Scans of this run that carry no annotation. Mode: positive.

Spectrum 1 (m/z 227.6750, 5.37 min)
strong (>30%): 108.0951 115.0737 121.1034 128.9484 149.1211 171.1350 191.1443 191.1810 194.0912 195.1349 209.1489 209.1922
medium (5-30%): 95.0839 109.0910 119.0564 182.1527 192.1011

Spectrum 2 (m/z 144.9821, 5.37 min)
strong (>30%): 121.9636 144.9800
medium (5-30%): 118.0610

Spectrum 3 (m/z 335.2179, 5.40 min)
strong (>30%): 335.2182
medium (5-30%): 150.0631 170.1040 186.1420 209.1875 215.1023 227.1226 317.2397 333.2152
weak (<5%): 189.1614 231.0612 235.1237 253.2038 299.2602 301.2025 312.0124 333.1511

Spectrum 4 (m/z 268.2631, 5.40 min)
strong (>30%): 268.2667
medium (5-30%): 135.1152 170.1301 173.1250 177.1650 189.1224 232.1847 249.1758 249.2249 250.2236 251.2349

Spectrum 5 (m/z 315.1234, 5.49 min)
strong (>30%): 149.0603 268.2673 313.3246
medium (5-30%): 86.0964 105.0344 135.0827 161.1367 167.0192 204.1516 207.1023 217.1541 217.2121 267.2299 269.2710 272.1333 279.2339 280.2517 281.2462 293.2153 296.2800 299.2662 313.1616

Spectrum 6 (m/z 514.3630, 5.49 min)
strong (>30%): 514.3658
medium (5-30%): 110.0683 337.1041 355.1566 468.3567 469.3508 470.3794
weak (<5%): 103.0745 166.1197 187.1116 214.1464 261.0407 283.1116 295.2358 333.1454 351.2699 400.2915 433.3477 442.2957 495.3547 511.3388 512.3220

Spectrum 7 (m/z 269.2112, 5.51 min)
strong (>30%): 92.0589 121.0969 129.0627 155.1449 174.1334 195.1701 209.1326 211.0931 217.1935 230.2118 233.1933 249.1826 251.1952 262.1464
medium (5-30%): 207.1313 240.2365 252.1833 252.2126

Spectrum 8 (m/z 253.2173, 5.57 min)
strong (>30%): 97.0998 141.0947 217.1935 235.2071
medium (5-30%): 95.0834 109.1002 147.1142 149.0219 153.0216 161.1324 177.1609 191.1796 201.1579 218.1976 219.2114 235.1700 237.2467 251.1616
weak (<5%): 198.1563

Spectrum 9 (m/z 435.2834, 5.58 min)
strong (>30%): 121.0399 417.2813 435.2840
medium (5-30%): 119.0829 129.0532 171.0340 177.1640 222.9684 249.1055 307.1661 309.1760 309.2473 316.9907 351.1303 357.2681 370.1420 405.1584 405.1961 409.1527 425.1800 429.1732 433.2618

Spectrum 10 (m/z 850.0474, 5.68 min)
strong (>30%): 807.9992 850.0532
medium (5-30%): 299.9253 431.9413 523.9590 563.9605 675.9978 809.0067
weak (<5%): 319.9534 359.9481 655.9802 676.9773

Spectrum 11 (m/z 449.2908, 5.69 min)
strong (>30%): 324.2059 325.2117 449.2968
medium (5-30%): 85.0644 100.1116 135.0409 181.0874 196.1456 201.1709 243.1354 253.2001 271.1611 271.2303 286.1492 333.9059 350.1843 351.1377 372.2680 383.0859 404.1223 446.3575 447.2896

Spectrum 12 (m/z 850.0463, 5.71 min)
strong (>30%): 808.0005
medium (5-30%): 248.9149 299.9265 319.9345 543.9435 675.9846 809.0027 850.0462
weak (<5%): 655.9760 693.9872 809.9856

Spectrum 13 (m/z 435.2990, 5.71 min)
strong (>30%): 435.2996
medium (5-30%): 87.0598 98.9793 121.0972 139.0868 165.1233 188.0694 199.0763 212.9417 221.1208 231.1074 231.2089 244.1165 321.2143 346.3490 364.2823 390.3252 391.3067 417.2777 418.2740 433.2154 433.2869

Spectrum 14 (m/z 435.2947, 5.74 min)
strong (>30%): 121.0404 122.1001 137.1419 138.1009 169.0893 182.0907 213.1686 243.1112 251.1850 336.1841 374.2950 383.2989 390.3453 405.1588 415.2406 417.2665 418.2817
medium (5-30%): 168.0763 209.1139 428.1739 433.2863 433.3684

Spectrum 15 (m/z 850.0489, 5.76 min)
strong (>30%): 807.9983 850.0448
medium (5-30%): 655.9675 675.9810 809.0035
weak (<5%): 319.9330 543.9592 693.9861 809.9950

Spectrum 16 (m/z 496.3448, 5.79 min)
strong (>30%): 132.0932 133.0924 151.0928 164.1553 173.1348 177.1091 184.0718 185.0779 199.0863 222.9774 227.1982 240.2334 291.2086 301.2038 317.1942 357.2853 437.2382 479.3279 493.3457 493.4048 494.2222
medium (5-30%): 291.1518

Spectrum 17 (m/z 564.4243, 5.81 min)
strong (>30%): 293.2083 294.2052 561.3722
medium (5-30%): 175.1554 201.0430 209.1503 245.1932 266.2882 275.2030 279.1688 291.1926 292.1997 295.2257 345.2023 357.2607 377.2326 393.2563 415.7958 481.3668 484.4248 561.2699 562.3690

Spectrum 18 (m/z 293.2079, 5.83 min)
strong (>30%): 293.2075
medium (5-30%): 83.0892 131.0889 139.1099 175.1167 175.1496 188.9839 218.2043 235.1717 235.2035 275.2054
weak (<5%): 161.0568 162.0955 183.1144 191.1817 275.9112 276.1911

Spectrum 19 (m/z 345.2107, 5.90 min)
strong (>30%): 106.0507 109.1001 327.1978 345.2112
medium (5-30%): 107.0815 111.1124 149.8465 173.1255 193.1619 207.1820 236.2142 289.2246 297.1921 307.2355 308.2917 326.2400 326.2695 329.2521 343.3311 343.6946

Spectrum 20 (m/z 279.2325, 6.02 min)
strong (>30%): 279.2291
medium (5-30%): 83.0784 91.0510 107.0796 109.0965 117.0664 127.0724 137.1317 145.1017 151.1434 167.1375 191.1485 209.1407 219.1778 233.1478 238.1853 244.2127 261.2217 263.2344 277.2244

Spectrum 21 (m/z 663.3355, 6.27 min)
strong (>30%): 663.3342
medium (5-30%): 133.0869 265.1711 415.2514 543.3757 544.3859 583.4468 584.4509 661.3895
weak (<5%): 99.1160 149.1273 167.1074 177.1112 237.0751 257.2422 349.2401 362.2423 371.2334 433.1982 563.3948 619.9769 661.4347

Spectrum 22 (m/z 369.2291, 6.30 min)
strong (>30%): 94.0370 107.0680 107.0878 108.0724 139.1054 151.1138 185.1001 187.0247 239.2377 242.1204 245.2392 259.1857 267.0868 289.2720 294.2817 298.3045 304.1541 311.2249 322.3098 324.3274 367.2976 367.3730

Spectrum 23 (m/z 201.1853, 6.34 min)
strong (>30%): 174.1170 201.1871

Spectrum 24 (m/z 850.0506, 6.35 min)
strong (>30%): 807.9998 850.0499
medium (5-30%): 228.9126 563.9651 655.9841 675.9802 808.9999
weak (<5%): 348.1442 348.9788 452.9473 500.9965 847.4700

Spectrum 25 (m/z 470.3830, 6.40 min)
strong (>30%): 451.3033 470.3829
medium (5-30%): 127.1453 149.0920 149.1357 153.1210 156.0208 183.1033 187.1513 201.1458 207.1236 209.1491 214.1698 219.1397 233.1127 235.1823 236.1499 239.1408 299.2357 307.1955 438.2819 468.3157

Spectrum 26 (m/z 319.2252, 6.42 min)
strong (>30%): 319.2225
medium (5-30%): 151.1002 153.1211 167.1459 171.1151 189.1712 247.1225 257.2219 283.1935 301.2267 303.2375
weak (<5%): 135.1116 191.1417

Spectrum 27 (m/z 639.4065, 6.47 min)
strong (>30%): 639.4070
medium (5-30%): 117.0900 337.2405
weak (<5%): 95.0457 97.1036 105.0716 118.0866 171.1150 237.0815 243.1208 298.2767 299.2642 305.2449 323.2488 324.2625 325.3382 339.2477 344.2676 345.2444 475.0095 485.2141 636.4693

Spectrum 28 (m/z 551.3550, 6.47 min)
strong (>30%): 551.3539
medium (5-30%): 465.2361 549.3732
weak (<5%): 113.1311 135.1244 198.2194 209.1467 221.1364 231.1325 234.1126 243.1242 253.1393 308.1523 323.2580 337.2274 350.2308 362.2307 368.1890 384.3682 395.3466 473.3426 549.4616

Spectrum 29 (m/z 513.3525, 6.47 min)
strong (>30%): 513.3476
medium (5-30%): 87.0459 89.0593 117.0884 127.1096 140.0729 156.0571 170.0918 177.1150 181.0860 181.1218 185.0430 189.1674 293.2008 298.1431 305.2470 367.2696 397.2990 429.3085 474.3865 497.3773 511.3418

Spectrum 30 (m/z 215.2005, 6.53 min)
strong (>30%): 215.1976
medium (5-30%): 95.0813 97.0944 109.1003 123.1197 125.0928 179.1777
weak (<5%): 81.0667 96.0829 101.0495 101.0646 117.0925 147.0990 149.0929 157.1187

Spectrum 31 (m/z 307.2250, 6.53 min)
strong (>30%): 307.2227
medium (5-30%): 305.2116
weak (<5%): 113.0569 119.0799 121.1037 145.1003 153.0025 156.9641 167.1153 173.0980 177.1265 233.1510 245.2255 247.2422 275.2080 283.0069 284.1575 285.0637 291.2246 303.1502 305.1534

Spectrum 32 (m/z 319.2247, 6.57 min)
strong (>30%): 319.2229
medium (5-30%): 317.2063
weak (<5%): 89.0613 109.0989 111.1149 149.1332 151.0966 161.0970 173.1349 179.0835 196.0347 207.0712 213.0431 261.1870 265.2527 273.1889 274.0793 282.1880 285.2513 298.1606 303.2276 317.1430

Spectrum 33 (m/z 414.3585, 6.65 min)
strong (>30%): 414.3532
medium (5-30%): 133.0855 169.0889 253.2523 278.2101 355.2791 360.2383 394.3266 397.3058
weak (<5%): 109.1012 171.0754 175.1505 227.1517 235.2415 255.2431 279.2338 309.1729 312.2922 331.1747 370.3035 395.2058 412.3550

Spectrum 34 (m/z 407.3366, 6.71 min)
strong (>30%): 133.0859 239.1517 325.2718 407.3335
medium (5-30%): 89.0581 169.1955 177.1133 213.2217 240.1542 257.2504 301.2678 326.2737 405.3046
weak (<5%): 96.0926 117.0895 151.0942 189.1653 221.1455 224.1230 331.2717 363.3137 405.2247

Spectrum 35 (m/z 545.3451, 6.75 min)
strong (>30%): 329.2087 545.3466
medium (5-30%): 243.1732 259.1328 303.1953 330.2141 343.2236 371.2173 543.3284
weak (<5%): 97.0994 133.0863 141.1705 177.0961 177.1262 244.1866 260.1360 265.1414 331.2285 335.1807 372.2114 387.2451 404.2433

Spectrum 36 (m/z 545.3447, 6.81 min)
strong (>30%): 329.2087 545.3437
medium (5-30%): 133.0883 237.1148 243.1750 259.1341 303.2000 330.2112 343.2201 371.2165 387.2522 542.4406 543.3853
weak (<5%): 110.0366 113.0621 165.0949 229.1269 265.1595 331.2083

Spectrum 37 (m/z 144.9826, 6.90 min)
strong (>30%): 121.9670 144.9810
medium (5-30%): 86.0603 131.9613

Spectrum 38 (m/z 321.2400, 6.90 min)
strong (>30%): 321.2378
medium (5-30%): 319.2227
weak (<5%): 82.0273 109.1005 119.0828 177.1265 191.1442 221.1927 276.1852 277.2238 291.1882 305.2383

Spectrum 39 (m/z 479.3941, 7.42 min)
strong (>30%): 132.1014 283.1789 383.3287 479.3888
medium (5-30%): 89.0627 98.1034 99.0422 133.0876 145.0999 177.1080 177.1558 195.1255 197.2275 206.1644 265.1654 284.1759 285.2761 329.3062 334.3060 442.3752 477.3391 477.4034

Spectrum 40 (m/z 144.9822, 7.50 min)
strong (>30%): 121.9664 144.9816
medium (5-30%): 131.9631

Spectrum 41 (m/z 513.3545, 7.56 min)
strong (>30%): 513.3508
medium (5-30%): 175.1100 183.0988 257.2480 275.1130 285.1812 354.2585 371.2504 372.2579 397.2752 455.3118 493.4079 511.3413
weak (<5%): 133.0871 203.1064 229.1577 239.2353 257.1895 398.2770 494.4233 510.4298 511.4435

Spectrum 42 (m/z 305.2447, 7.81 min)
strong (>30%): 305.2420
medium (5-30%): 95.0868 151.1499 163.1517 177.1067 205.1577 255.1385 265.2173 303.2332
weak (<5%): 239.8866

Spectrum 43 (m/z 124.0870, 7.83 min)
strong (>30%): 124.0866
medium (5-30%): 123.9648
weak (<5%): 124.0325

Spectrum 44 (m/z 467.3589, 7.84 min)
strong (>30%): 407.3271 465.3160 465.3406 467.3571
medium (5-30%): 109.0620 119.0825 121.1010 137.0591 157.1226 163.1076 213.1348 243.1766 253.2179 267.1439 295.2135 311.2908 385.2533 408.3274 421.2956 423.3642 451.3744 465.2599

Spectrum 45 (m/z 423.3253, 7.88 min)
strong (>30%): 423.3263
medium (5-30%): 177.1624 421.2877
weak (<5%): 127.1116 185.1208 197.1362 208.2111 215.1804 217.1945 221.1980 253.2014 257.2294 265.2537 270.2280 279.2108 292.2737 347.2089 358.1878 365.1978 378.2670 406.3514 421.2352

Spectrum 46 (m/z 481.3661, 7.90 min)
strong (>30%): 481.3647
weak (<5%): 87.0434 111.1142 115.1094 123.1187 141.0509 156.1821 204.0996 247.1297 255.1599 266.2503 269.1682 280.2649 291.2656 297.1709 301.1388 301.1819 355.1264 397.3298 439.3333 478.3761 479.3501

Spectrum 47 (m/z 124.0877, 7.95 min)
strong (>30%): 124.0884
medium (5-30%): 123.9655
weak (<5%): 123.8657 124.1235

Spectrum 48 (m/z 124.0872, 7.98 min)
strong (>30%): 124.0864
medium (5-30%): 105.9537

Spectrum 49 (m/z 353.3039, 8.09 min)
strong (>30%): 353.3020
medium (5-30%): 155.1422 331.3026
weak (<5%): 77.0071 79.0168 97.1029 113.0289 123.1106 133.0865 156.1538 179.1838 182.1650 197.1527 251.1140 265.1357 285.2731 293.1357 293.2003 301.1695 313.2954 313.3295 335.2395

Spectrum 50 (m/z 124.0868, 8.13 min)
strong (>30%): 124.0881
weak (<5%): 116.9723

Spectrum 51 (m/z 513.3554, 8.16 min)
strong (>30%): 123.0421 297.2174 513.3524
medium (5-30%): 124.0430 167.0682 211.0935 298.2166 311.2313 312.2381 339.2323 355.2600 389.2697 397.2690 398.2711 494.4527 511.3995
weak (<5%): 137.0612 161.0944 173.1165 454.3649 495.4540 510.5594

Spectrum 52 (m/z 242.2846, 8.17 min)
strong (>30%): 242.2849
medium (5-30%): 135.1129

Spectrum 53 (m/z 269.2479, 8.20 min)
strong (>30%): 219.2145 237.2171 269.2439
medium (5-30%): 110.1027 111.0855 121.1013 123.0370 124.1192 125.0970 140.1108 149.1377 157.1282 163.1479 167.1405 171.1389 183.0952 199.1687 201.1652 205.1626 227.0470 238.2292 252.1657

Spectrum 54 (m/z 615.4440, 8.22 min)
strong (>30%): 615.4415
medium (5-30%): 289.1470 613.4382
weak (<5%): 97.1035 101.0633 124.0916 133.0910 218.1100 270.2817 317.1668 329.2436 356.0732 377.2114 408.1722 412.2442 421.2327 499.3628 567.3004 596.5176 601.4299 613.3436 613.3887

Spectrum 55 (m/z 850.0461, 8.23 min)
strong (>30%): 807.9962 850.0477
medium (5-30%): 127.0724 359.9391 431.9513 655.9794 675.9764 808.9961 847.5870
weak (<5%): 193.9981 203.1315 267.9965 300.2763 313.1900 407.3269 524.3699 543.9647 581.3792 594.0258 599.4354 636.9901

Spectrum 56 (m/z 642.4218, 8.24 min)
strong (>30%): 642.4244
medium (5-30%): 133.0833 177.1106 331.1749 341.3330 385.2565 421.2390 639.9462 640.4323 640.4653 640.5125 640.5515
weak (<5%): 134.0902 151.0743 179.1744 261.1346 261.2637 297.2685 369.1393 383.3604 608.4930 639.4376

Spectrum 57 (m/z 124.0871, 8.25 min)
strong (>30%): 123.9651 124.0877
weak (<5%): 123.0929 123.1164

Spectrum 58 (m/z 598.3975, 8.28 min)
strong (>30%): 598.3903
medium (5-30%): 133.0711 165.1228 177.1168 191.1050 198.1091 253.2901 276.1287 277.2610 280.2601 290.2216 301.1712 315.2368 383.3386 455.3369 543.3820 569.3107 577.4802 582.4984 595.4405 595.4883 595.9123

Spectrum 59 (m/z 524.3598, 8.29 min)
strong (>30%): 524.3613
medium (5-30%): 82.9454 115.1180 133.0832 137.0512 173.1518 181.0559 189.1680 195.0970 231.2043 241.1838 257.2470 267.2022 277.2184 295.1126 295.2135 308.2394 312.2522 521.4171 521.4532 522.3572 522.3916

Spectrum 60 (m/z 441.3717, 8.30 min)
strong (>30%): 441.3655
medium (5-30%): 93.0698 95.0821 121.1014 123.1156 133.1022 150.1374 151.1533 163.1217 164.0835 187.1476 204.1834 231.2124 248.2184 257.2256 325.2934 407.3632 423.3626 424.3600 425.3781 439.3192 439.3550

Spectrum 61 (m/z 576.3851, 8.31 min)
strong (>30%): 576.3893
medium (5-30%): 113.1011 132.1004 133.0859 139.1128 177.1123 179.1192 221.1145 263.1377 271.2177 279.2398 283.1833 302.2166 311.2654 317.1683 341.3408 403.2200 542.3881 543.3892 558.4759 573.4256 574.4069

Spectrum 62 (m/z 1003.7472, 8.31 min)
strong (>30%): 173.1541 231.1966
medium (5-30%): 101.0956 115.1124 117.0909 174.1576 232.2013 233.1769 249.2051 289.2380 307.2468 347.2819 365.2876 405.3215 999.7087 1003.7444
weak (<5%): 1000.7106

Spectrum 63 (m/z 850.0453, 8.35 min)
strong (>30%): 808.0059 850.0385
medium (5-30%): 245.9429 254.9732 281.2436 339.9367 431.9596 451.9500 523.9548 543.9594 655.9612 675.9792 696.9970 808.9989 847.5610
weak (<5%): 210.9262 421.3031 452.9469

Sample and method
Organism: Homo sapiens
Instrument: maXis
Preparation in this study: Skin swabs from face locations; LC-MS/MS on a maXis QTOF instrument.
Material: facial skin swab
Treatment: Colgate facial cleanser
Time: day 14, 0 hours after use
Data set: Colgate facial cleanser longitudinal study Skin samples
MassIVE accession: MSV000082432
